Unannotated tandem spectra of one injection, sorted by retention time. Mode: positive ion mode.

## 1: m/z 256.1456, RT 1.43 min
244.144	100
70.014	76
147.078	60
127.049	50
130.049	45
129.064	32
155.048	32
183.120	27
84.033	26
173.953	16
86.050	16
116.947	15
150.935	15
98.931	13
132.921	13
226.134	12
120.041	11
110.029	10

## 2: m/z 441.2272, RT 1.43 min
169.103	100
227.079	54
197.101	47
116.030	25
326.157	23
70.014	15
170.106	11
228.083	9
229.094	7
201.097	7
209.066	5
181.069	5
155.048	5
327.159	5
129.064	4
230.092	4
245.091	4
83.997	4

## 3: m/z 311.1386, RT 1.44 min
120.041	100
175.089	21
86.013	17
143.046	12
171.045	10
121.044	8
103.011	8
159.044	7
158.060	7
116.030	6
187.044	6
304.144	5
115.045	5
269.106	4
112.045	4
129.065	4
141.030	4
110.031	3

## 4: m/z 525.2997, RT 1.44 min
169.103	100
286.159	99
197.102	73
525.300	58
129.064	55
240.113	40
337.174	34
436.249	27
254.130	21
287.161	20
408.252	20
70.014	18
189.096	16
170.106	16
230.090	15
198.105	11
309.179	10
226.095	9

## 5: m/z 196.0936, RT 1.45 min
120.041	100
150.935	34
103.011	26
70.014	19
132.921	18
84.033	14
130.048	11
173.955	10
155.941	6
147.077	5
121.046	4
129.064	4
168.948	4
129.957	4
142.918	4
111.943	4

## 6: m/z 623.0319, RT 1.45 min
623.032	100
540.003	79
477.983	30
558.015	25
621.299	21
475.987	17
455.981	12
415.964	12
393.962	12
541.006	10
413.967	9
331.940	8
289.926	6
351.946	5
291.923	4
457.975	4
478.983	4

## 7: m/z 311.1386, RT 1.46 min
120.041	100
175.089	19
86.013	19
171.046	12
143.046	12
159.044	10
158.060	9
121.044	8
103.012	6
187.043	6
269.105	6
116.029	5
304.147	5
141.031	4
300.103	4
70.014	4
110.030	4
102.011	4

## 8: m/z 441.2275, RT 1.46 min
169.102	100
227.079	59
197.101	41
116.030	26
326.157	24
70.014	18
170.107	10
155.049	8
229.093	8
228.082	6
201.098	6
127.049	5
198.105	5
230.091	5
441.227	4
181.068	4
327.158	4
245.092	4

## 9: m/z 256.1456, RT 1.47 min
244.144	100
127.048	62
147.078	61
70.014	54
130.049	37
183.121	35
155.049	32
84.034	31
129.064	31
173.954	21
226.134	18
150.935	17
86.050	16
132.921	13
98.931	12
116.946	12
155.941	10
245.146	10

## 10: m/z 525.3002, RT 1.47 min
286.159	100
169.103	92
197.101	67
525.300	54
129.064	45
337.174	30
240.113	29
436.246	25
254.129	22
408.255	21
230.090	18
70.014	17
189.095	16
287.160	14
155.048	10
198.105	9
309.178	9
170.106	9

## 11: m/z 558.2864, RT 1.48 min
358.160	100
226.095	75
198.096	29
341.133	27
261.099	24
173.098	21
243.086	17
359.163	17
244.072	17
115.046	15
227.042	11
227.098	9
129.064	8
70.014	7
155.048	7
244.103	7
556.295	6
189.058	6

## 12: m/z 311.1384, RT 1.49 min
120.041	100
175.089	25
86.013	21
171.045	12
159.044	11
158.060	10
143.047	10
103.011	8
121.045	8
269.105	6
116.031	6
141.030	6
187.043	5
110.029	5
112.047	4
115.047	4
70.013	4
102.011	4

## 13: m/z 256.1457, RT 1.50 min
244.144	100
70.013	68
147.078	62
127.048	56
130.049	44
183.120	41
155.049	34
129.065	33
84.033	32
150.935	30
173.954	21
98.931	19
245.148	18
132.921	15
155.941	13
116.945	13
226.131	12
134.960	11

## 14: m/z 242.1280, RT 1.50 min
83.997	100
197.101	95
86.049	88
197.065	62
141.031	32
129.027	30
98.931	20
110.029	17
225.100	13
134.959	13
169.103	13
84.033	12
152.074	10
116.946	10
198.105	9
113.067	9
200.991	8
152.975	8

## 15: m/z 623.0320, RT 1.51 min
623.033	100
540.003	74
477.984	28
558.014	27
621.298	17
475.987	14
393.961	13
455.981	12
415.965	10
413.968	9
331.938	8
541.007	7
351.946	6
457.977	4
289.925	4

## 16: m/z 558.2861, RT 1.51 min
358.161	100
226.095	68
261.100	24
341.133	23
173.098	21
243.087	21
244.070	19
198.097	16
359.164	16
70.015	14
115.046	13
155.047	10
129.064	9
558.292	8
227.096	8
136.024	7
244.106	6
127.050	6

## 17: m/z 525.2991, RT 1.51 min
286.159	100
169.103	91
197.101	66
129.064	57
525.297	44
240.112	37
254.130	32
337.175	26
155.049	25
70.014	24
436.249	23
408.253	20
189.096	15
230.092	14
127.048	14
287.165	12
226.096	12
189.058	11

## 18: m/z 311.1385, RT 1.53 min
120.041	100
175.088	22
86.013	20
171.046	14
143.046	11
158.060	10
116.030	10
121.045	8
159.044	7
103.011	7
304.146	6
141.030	6
187.043	6
110.029	5
269.106	5
129.064	5
70.014	4
115.047	4

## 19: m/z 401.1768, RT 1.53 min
247.089	100
155.048	80
127.049	62
70.014	36
304.117	34
316.103	20
129.064	16
110.029	13
298.092	11
156.048	10
248.092	10
401.178	8
120.040	8
197.102	7
84.033	7
183.122	6
319.049	6
86.050	6

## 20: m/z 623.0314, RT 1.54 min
623.032	100
540.003	74
477.984	27
558.013	26
475.988	18
393.960	13
621.300	13
455.980	11
541.006	10
415.965	10
413.968	10
331.939	6
351.947	6
291.920	4
478.984	4

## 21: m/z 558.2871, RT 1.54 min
358.161	100
226.096	74
261.099	19
341.133	18
359.163	18
198.098	17
243.086	17
173.098	14
115.046	14
244.074	13
197.102	13
136.027	12
227.097	11
70.013	11
513.312	10
227.043	10
155.046	10
558.295	9

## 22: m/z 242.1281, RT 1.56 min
83.997	100
86.049	90
197.101	88
141.066	19
169.103	18
98.931	13
197.067	12
134.960	11
141.030	11
152.074	10
113.066	10
225.100	10
116.945	9
87.054	7
129.028	7
181.069	7
200.988	6
110.029	6

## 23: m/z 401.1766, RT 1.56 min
247.090	100
155.048	72
127.049	59
304.115	33
70.014	30
316.104	19
110.030	15
248.091	13
129.065	9
156.048	8
401.175	7
189.058	6
298.092	6
86.049	5
317.106	5
249.088	5
150.024	4
120.039	4

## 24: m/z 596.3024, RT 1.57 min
286.122	100
155.048	86
596.302	49
127.048	47
189.059	44
343.148	36
311.157	15
408.217	14
287.125	14
156.046	10
254.130	9
380.219	9
169.104	7
70.013	7
212.077	6
236.116	5
268.112	5
283.160	5

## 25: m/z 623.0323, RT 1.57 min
623.032	100
540.004	88
477.984	33
558.014	29
475.989	19
455.981	17
393.960	16
415.963	11
413.968	11
621.301	9
541.004	9
331.941	8
351.947	5
289.927	5
457.976	5
353.945	4

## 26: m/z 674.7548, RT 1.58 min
674.756	100
665.751	51
652.745	44
643.738	41
580.219	38
653.241	31
644.235	31
358.163	30
602.235	30
558.208	29
457.105	27
672.337	27
666.247	26
621.721	23
602.730	22
113.030	19
622.219	19
671.335	18

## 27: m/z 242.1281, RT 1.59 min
83.997	100
86.050	87
197.101	84
98.931	16
225.099	15
141.067	15
129.027	15
169.103	14
110.030	12
116.945	10
156.044	9
141.030	9
70.013	8
113.066	8
185.966	7
200.990	7
134.959	7
84.999	5

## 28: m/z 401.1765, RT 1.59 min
247.090	100
155.048	74
127.049	63
304.117	37
70.014	30
110.029	12
248.093	10
316.103	9
298.090	8
156.049	8
129.065	8
401.177	7
249.090	7
150.023	6
86.049	6
305.118	4
197.101	4
171.046	4

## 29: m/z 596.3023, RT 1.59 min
286.121	100
155.048	92
596.303	56
127.048	54
189.059	47
343.149	40
287.126	14
408.216	13
156.048	13
311.157	13
380.219	11
236.115	8
254.130	8
344.151	7
70.014	6
268.112	6
212.078	5
110.029	5

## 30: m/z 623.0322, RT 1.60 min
623.032	100
540.003	77
477.984	28
558.013	27
475.988	16
393.960	15
455.980	13
415.963	10
413.968	9
541.005	7
621.304	6
351.946	5
331.940	5
470.219	5
289.927	4
559.016	4

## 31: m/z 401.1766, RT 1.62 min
247.090	100
127.049	76
155.048	71
70.013	43
304.118	27
110.030	14
248.092	12
316.104	8
401.179	7
156.046	7
128.051	6
249.088	6
150.024	6
298.093	6
305.118	5
129.064	5
86.014	5
235.096	4

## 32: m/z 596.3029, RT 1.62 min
286.123	100
155.048	90
596.303	53
189.059	47
127.048	40
343.148	35
287.126	17
311.156	13
408.217	12
380.219	10
236.118	9
226.131	8
156.050	7
254.132	7
169.102	7
344.151	6
70.014	6
268.111	6

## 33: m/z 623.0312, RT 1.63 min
623.032	100
540.003	79
477.983	28
558.014	27
393.962	15
475.989	13
455.978	13
415.964	11
541.007	10
413.967	9
331.940	7
351.947	6
621.297	5
353.946	5
289.926	4
395.957	4
457.978	4

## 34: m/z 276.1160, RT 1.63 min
120.041	100
231.090	16
83.997	14
186.063	10
98.932	8
121.044	6
110.030	4
103.011	4
116.945	4
91.008	4
134.959	3

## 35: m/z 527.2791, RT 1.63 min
169.103	100
155.048	77
527.281	76
272.143	61
197.101	51
286.160	48
254.129	45
329.167	42
129.065	38
70.014	34
127.048	31
256.109	28
525.299	28
226.131	26
238.097	23
337.174	21
171.082	19
430.223	17

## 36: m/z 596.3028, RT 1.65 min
286.122	100
155.048	89
596.302	54
189.059	47
127.049	40
343.148	36
287.126	16
408.216	12
311.156	12
380.219	10
236.118	10
254.130	8
344.153	8
156.050	7
212.078	7
70.014	7
268.111	7
169.102	7

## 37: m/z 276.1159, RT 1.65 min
120.041	100
231.090	16
83.996	14
186.063	10
121.044	8
98.931	5
103.011	4

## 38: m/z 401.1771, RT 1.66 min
155.049	100
247.090	100
127.048	88
70.014	39
304.116	28
110.030	25
86.050	12
120.040	12
156.047	12
129.064	10
248.095	10
150.023	9
401.176	9
316.103	8
183.120	7
235.095	7
84.033	7
298.091	7

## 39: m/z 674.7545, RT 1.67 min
674.757	100
602.237	41
665.749	38
653.240	35
652.744	31
666.250	30
343.186	29
580.224	27
643.740	26
401.172	24
602.734	23
457.108	20
630.732	20
621.721	19
644.230	19
155.048	18
672.331	17
580.720	17

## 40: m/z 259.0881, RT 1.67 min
98.931	100
116.946	55
120.041	48
134.960	42
150.935	19
152.973	14
173.955	13
110.031	12
132.921	11
91.009	11
83.997	10
200.991	9
175.056	8
103.010	8
168.948	8
70.015	7
155.942	6
194.991	6

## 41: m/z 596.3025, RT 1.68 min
286.122	100
155.048	89
596.302	55
127.048	51
189.059	43
343.148	34
287.126	17
311.157	13
408.215	12
380.219	9
156.050	8
169.102	8
254.130	8
236.117	7
70.014	7
344.151	6
268.111	5
226.131	5

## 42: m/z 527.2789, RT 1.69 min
155.048	100
169.103	75
527.279	74
272.142	70
197.102	44
329.168	42
286.159	36
254.130	35
256.108	35
127.049	31
226.132	24
129.064	24
171.082	24
238.095	23
70.014	20
189.059	17
355.188	16
327.189	16

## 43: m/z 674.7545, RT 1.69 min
674.757	100
343.183	53
665.748	42
652.740	38
666.246	31
643.734	28
155.049	27
580.218	27
602.229	26
653.239	24
457.110	23
622.225	23
672.339	22
644.237	22
401.175	21
558.205	21
602.737	20
634.732	16

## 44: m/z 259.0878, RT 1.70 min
98.931	100
120.041	70
134.960	59
116.946	58
152.973	39
150.934	23
132.921	22
173.954	18
91.008	16
175.057	14
110.030	12
176.978	11
130.027	11
194.990	10
70.013	9
156.044	7
83.996	7
155.940	7

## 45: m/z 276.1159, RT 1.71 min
120.041	100
231.090	16
83.997	14
186.063	10
121.044	8
98.931	4
116.946	4
103.011	3

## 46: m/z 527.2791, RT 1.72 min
155.048	100
272.141	81
527.280	70
169.103	68
127.048	54
254.129	45
197.101	44
256.108	40
286.158	40
129.065	39
70.014	39
329.168	38
238.098	31
171.082	27
226.131	26
525.298	23
244.108	22
424.247	20

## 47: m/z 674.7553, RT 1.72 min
674.755	100
652.740	49
665.749	48
343.185	46
602.230	39
644.234	32
653.238	31
672.333	30
643.738	30
602.734	28
630.730	28
155.046	27
571.213	25
666.261	24
558.207	23
401.175	23
622.224	23
621.715	20

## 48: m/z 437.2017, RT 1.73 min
221.078	100
249.077	79
110.030	79
120.041	74
157.064	61
207.088	59
70.013	39
171.045	38
235.086	37
185.064	34
129.064	33
167.050	31
155.049	26
169.102	24
268.112	22
86.013	20
208.091	20
159.044	19

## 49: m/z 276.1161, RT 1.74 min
120.041	100
231.091	15
83.997	14
121.044	11
186.063	10
98.931	7
103.011	5
116.945	4
259.087	3
91.008	3

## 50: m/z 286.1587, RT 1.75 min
127.048	100
70.014	94
120.041	56
229.133	50
110.029	44
155.048	26
86.014	15
86.049	15
84.033	14
227.115	13
183.120	12
128.033	12
143.048	12
103.011	11
129.065	10
143.082	9
112.040	8
171.045	8

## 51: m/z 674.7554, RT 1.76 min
674.757	100
652.744	50
665.749	42
580.222	37
602.233	35
343.185	34
653.246	31
558.204	30
643.736	29
666.251	28
631.232	26
630.729	25
155.048	24
644.235	24
571.215	21
602.736	20
672.329	20
622.221	19

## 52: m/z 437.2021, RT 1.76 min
221.079	100
249.078	91
207.087	44
120.042	40
110.029	38
157.064	29
129.064	24
176.051	22
127.048	21
70.013	21
235.086	20
155.050	19
171.045	17
437.203	16
189.060	16
185.064	15
169.103	15
167.050	14

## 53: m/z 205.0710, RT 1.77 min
120.041	100
103.011	26
91.008	25
132.043	18
114.001	14
131.012	11
130.028	10
121.043	6
117.016	6
105.028	5
180.998	4

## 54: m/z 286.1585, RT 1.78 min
70.013	100
127.049	85
120.043	50
110.029	39
229.132	27
155.050	24
86.051	18
129.065	16
227.117	13
145.062	10
128.053	9
125.033	9
112.046	9
189.096	9
243.091	9
128.034	9
183.115	8
84.034	7

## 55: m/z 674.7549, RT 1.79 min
674.756	100
643.738	38
602.232	34
644.238	33
665.748	32
666.250	29
652.739	27
653.243	25
457.106	19
672.329	18
602.737	18
630.725	18
558.209	15
644.734	15
580.720	14
580.220	14
621.717	14
558.708	13

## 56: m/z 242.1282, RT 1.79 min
83.996	100
197.102	87
86.049	81
98.931	40
116.947	37
200.992	34
185.964	28
70.013	28
110.030	26
169.104	26
152.974	20
181.069	20
141.065	17
120.042	17
134.960	17
129.028	13
130.051	12
152.072	12

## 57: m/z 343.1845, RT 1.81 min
127.048	100
155.048	63
70.014	29
183.121	12
128.051	7
86.050	6
156.050	6
286.158	6
110.029	5
211.118	4
104.989	4
189.096	4

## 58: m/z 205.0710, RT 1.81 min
120.041	100
103.011	40
91.008	23
132.044	21
114.001	17
131.011	9
105.027	8
130.028	8
121.043	6
162.986	5
115.014	4
180.999	4
117.017	4
138.983	4

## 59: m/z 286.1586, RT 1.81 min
70.014	100
127.048	56
120.040	42
110.030	37
229.130	18
183.120	17
84.033	16
129.065	16
155.048	13
86.049	13
212.094	12
171.045	9
130.049	9
227.118	8
175.089	8
103.010	7
115.049	7
143.046	7

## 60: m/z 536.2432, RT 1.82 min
536.243	100
492.252	39
120.041	18
203.092	17
141.066	15
342.180	14
405.218	12
153.068	11
152.049	11
493.255	11
223.095	10
231.089	10
433.199	10
449.209	8
183.091	8
110.029	8
180.047	8
70.014	8

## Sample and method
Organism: Pseudomonas fluorescens
Mass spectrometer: impact HD
Sample: setting: growth temperature 30 C; strain: DSM 106121; medium: DSMZ medium 1; extract: methanol
Project: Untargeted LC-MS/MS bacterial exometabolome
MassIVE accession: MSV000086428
